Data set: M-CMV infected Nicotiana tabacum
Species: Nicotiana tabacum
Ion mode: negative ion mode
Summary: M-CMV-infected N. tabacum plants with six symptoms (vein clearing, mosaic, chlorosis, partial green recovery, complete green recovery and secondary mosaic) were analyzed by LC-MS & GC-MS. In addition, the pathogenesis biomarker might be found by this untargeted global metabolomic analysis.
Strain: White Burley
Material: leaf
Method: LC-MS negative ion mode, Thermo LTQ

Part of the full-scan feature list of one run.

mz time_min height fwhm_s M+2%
777.4 5.73 1.1e4 9 -
763.7 5.73 1.0e4 2 -
650.6 5.73 1.0e4 3 -
778.4 5.73 9.9e3 4 20
515.3 5.73 8.5e3 2 -
955.6 5.73 7.6e3 3 -
634.5 5.73 6.3e3 3 -
711.2 5.74 3.1e4 2 -
723.6 5.74 1.2e4 8 -
860.8 5.74 6.0e3 5 -
459.5 5.75 4.1e4 4 10
653.7 5.75 1.1e4 2 -
697.1 5.75 1.1e4 2 -
652.8 5.75 9.7e3 15 -
675.8 5.75 7.6e3 2 -
452.4 5.75 2.0e4 2 -
599.4 5.75 1.4e4 3 -
602.4 5.75 5.8e3 2 -
594.1 5.76 3.4e4 2 -
186.1 5.76 2.0e4 83 -
629.2 5.76 1.8e4 2 -
580.3 5.76 1.6e4 2 -
729.7 5.76 7.6e3 3 -
283.4 5.77 2.0e6 2 2
567.1 5.77 7.7e4 2 -
853.7 5.77 1.2e4 3 -
329.3 5.77 1.1e4 3 -
669.6 5.77 1.0e4 5 -
527.5 5.77 7.2e3 2 -
687.1 5.77 7.0e3 3 -
615.3 5.77 6.5e3 2 -
372.6 5.77 5.6e3 9 -
641.4 5.78 3.7e4 2 9
811.6 5.78 8.6e3 6 -
352.4 5.78 7.1e3 2 -
157.2 5.78 6.4e3 4 -
517.6 5.78 1.7e4 29 -
862.9 5.78 8.5e3 3 -
755.5 5.78 7.3e3 10 -
731.7 5.78 6.3e3 24 -
394.7 5.79 1.2e4 3 -
735.6 5.79 7.0e3 6 -
445.5 5.80 9.4e4 47 -
759.7 5.80 3.5e4 47 -
559.6 5.80 3.2e4 7 23
277.5 5.80 1.1e4 2 -
373.4 5.80 1.1e4 4 -
646.8 5.80 1.0e4 52 -
667.4 5.80 8.5e3 8 -
679.5 5.80 7.0e3 2 -
515.4 5.80 6.2e3 2 -
345.5 5.81 4.1e5 50 -
309.5 5.81 2.9e4 2 20
395.3 5.81 1.0e4 4 -
518.6 5.81 8.2e3 6 27
748.7 5.81 6.8e3 2 -
661.8 5.81 6.3e3 6 -
659.5 5.82 4.6e4 2 -
227.3 5.82 3.0e4 2 -
789.6 5.82 2.2e4 10 -
301.1 5.82 1.9e4 2 -
761.7 5.82 1.6e4 17 -
863.5 5.82 7.7e3 11 -
985.0 5.82 6.8e3 2 -
843.7 5.83 2.3e4 6 -
712.6 5.83 1.8e4 5 -
374.6 5.83 7.9e3 6 -
123.0 5.83 7.8e3 20 -
397.7 5.83 7.4e3 5 -
835.8 5.83 6.0e3 19 -
721.7 5.83 5.1e4 6 -
713.9 5.83 2.2e4 1 -
874.6 5.83 1.8e4 46 -
726.8 5.83 8.9e3 2 -
400.2 5.84 2.7e5 3 -
356.4 5.84 2.4e5 3 -
847.7 5.84 1.9e4 4 21
432.4 5.84 1.6e4 3 -
790.7 5.84 1.2e4 43 -
703.4 5.84 9.8e3 3 -
702.7 5.84 9.5e3 5 -
431.4 5.84 8.7e3 1 -
433.1 5.84 8.2e3 5 -
743.0 5.84 7.7e3 5 -
863.1 5.84 5.9e3 3 -
400.9 5.85 1.5e6 3 -
283.4 5.85 1.3e6 3 2
715.2 5.85 3.7e5 3 -
90.9 5.85 2.8e5 4 -
135.0 5.85 2.7e5 3 2
714.6 5.85 1.1e5 4 -
717.6 5.85 5.7e4 6 -
399.7 5.85 5.1e4 5 -
375.2 5.85 3.7e4 4 12
671.5 5.85 2.5e4 6 21
393.3 5.85 1.4e4 3 -
689.2 5.85 1.1e4 5 21
419.3 5.85 1.0e4 3 -
167.1 5.85 9.6e3 4 18
394.4 5.85 9.3e3 3 -
807.7 5.85 9.0e3 6 -
465.5 5.85 6.6e3 2 -
357.1 5.86 7.9e5 3 4
703.1 5.86 1.5e4 6 -
418.4 5.86 8.5e3 6 -
685.4 5.86 7.6e3 2 -
781.4 5.86 7.5e3 4 -
855.7 5.86 6.9e3 6 -
719.6 5.86 4.5e4 8 -
398.9 5.86 2.1e4 3 -
417.5 5.86 1.1e4 16 -
917.5 5.86 8.3e3 4 -
803.0 5.86 7.8e3 3 -
695.6 5.87 1.2e4 6 -
762.9 5.87 6.2e3 10 -
745.3 5.88 2.9e5 5 13
513.3 5.88 2.9e4 6 -
773.6 5.89 1.2e4 16 -
596.1 5.89 6.2e3 1 -
561.7 5.90 8.2e3 7 -
788.8 5.90 6.7e3 7 -
514.4 5.91 9.3e3 5 -
297.4 5.91 1.2e4 2 -
909.4 5.91 8.5e3 5 -
736.7 5.91 6.1e3 4 -
480.5 5.92 1.2e5 2 7
743.6 5.92 3.5e4 8 -
570.1 5.92 1.6e4 2 -
396.5 5.92 1.1e4 4 -
279.4 5.93 1.8e4 3 -
397.2 5.93 1.7e4 2 -
353.1 5.93 1.4e4 3 -
541.5 5.93 6.0e3 3 -
394.8 5.94 7.1e3 8 -
861.3 5.94 1.2e4 27 -
527.5 5.95 2.6e4 2 13
383.4 5.95 8.3e3 3 -
837.6 5.97 2.4e5 3 17
872.9 5.97 7.4e3 4 -
599.4 5.97 4.2e4 2 10
405.5 5.97 8.5e3 37 -
820.7 6.00 9.1e3 7 -
423.5 6.00 8.6e3 3 -
793.1 6.00 7.7e3 3 -
596.2 6.00 5.6e3 2 -
817.6 6.00 1.7e5 6 19
858.3 6.00 3.6e4 2 -
279.4 6.00 2.1e4 2 -
353.1 6.00 1.4e4 3 -
277.4 6.00 1.4e4 18 -
955.4 6.00 1.3e4 3 -
397.1 6.01 2.0e4 3 -
184.1 6.01 1.5e4 90 -
659.1 6.01 6.5e3 4 -
350.8 6.03 1.1e4 3 -
793.7 6.04 7.9e4 6 18
888.3 6.05 1.7e4 19 -
567.5 6.05 1.1e4 3 12
709.6 6.05 6.3e3 8 -
393.4 6.06 8.0e3 2 -
394.4 6.06 7.1e3 4 -
777.3 6.06 1.0e4 6 -
872.8 6.06 6.5e3 7 -
395.1 6.07 5.7e3 10 -
862.3 6.08 6.6e3 17 -
311.5 6.09 4.4e4 2 5
911.4 6.09 5.7e3 6 -
831.7 6.11 3.7e4 6 -
173.0 6.11 1.7e4 44 -
936.8 6.11 1.1e4 6 -
655.0 6.11 7.8e3 11 -
939.5 6.11 1.8e4 8 -
923.5 6.11 8.5e3 7 -
886.7 6.12 1.5e4 2 -
372.1 6.12 9.5e3 3 -
372.9 6.13 7.0e4 3 -
329.1 6.13 5.1e4 3 -
923.3 6.13 6.8e3 4 -
748.6 6.13 1.8e4 17 -
940.5 6.13 8.0e3 10 -
337.5 6.13 5.9e3 2 -
787.7 6.15 1.4e4 4 -
831.1 6.15 7.2e3 6 -
937.5 6.16 3.6e4 10 -
620.8 6.16 1.1e4 18 21
779.6 6.17 8.0e3 4 -
847.4 6.18 1.2e4 9 -
773.9 6.18 7.6e3 2 -
873.5 6.18 3.2e4 23 -
711.6 6.18 6.3e3 5 -
872.9 6.20 1.0e4 4 -
372.2 6.21 1.1e5 2 -
328.5 6.21 9.9e4 4 -
659.5 6.21 7.8e4 3 -
813.6 6.21 1.4e4 4 22
847.3 6.21 1.3e4 4 -
889.3 6.21 6.9e3 6 -
643.2 6.21 6.0e3 3 -
860.8 6.21 5.6e3 3 -
255.3 6.22 6.5e5 2 2
372.9 6.22 5.1e5 2 3
329.0 6.22 3.7e5 2 -
90.9 6.22 1.9e5 2 -
135.0 6.22 1.6e5 2 3
659.2 6.22 1.0e5 3 -
745.6 6.22 5.8e4 4 -
658.6 6.22 2.0e4 2 -
869.6 6.22 9.0e3 5 -
675.0 6.22 8.9e3 2 -
707.7 6.22 8.8e3 3 -
765.6 6.22 7.5e3 4 -
167.1 6.22 5.9e3 3 -
327.4 6.23 7.1e3 2 -
913.4 6.24 3.0e4 4 21
683.6 6.24 1.3e4 4 28
763.7 6.24 7.0e3 7 -
912.8 6.24 6.0e3 7 -
935.4 6.25 5.6e3 5 -
356.9 6.27 6.2e3 7 -
144.9 6.27 3.0e4 11 -
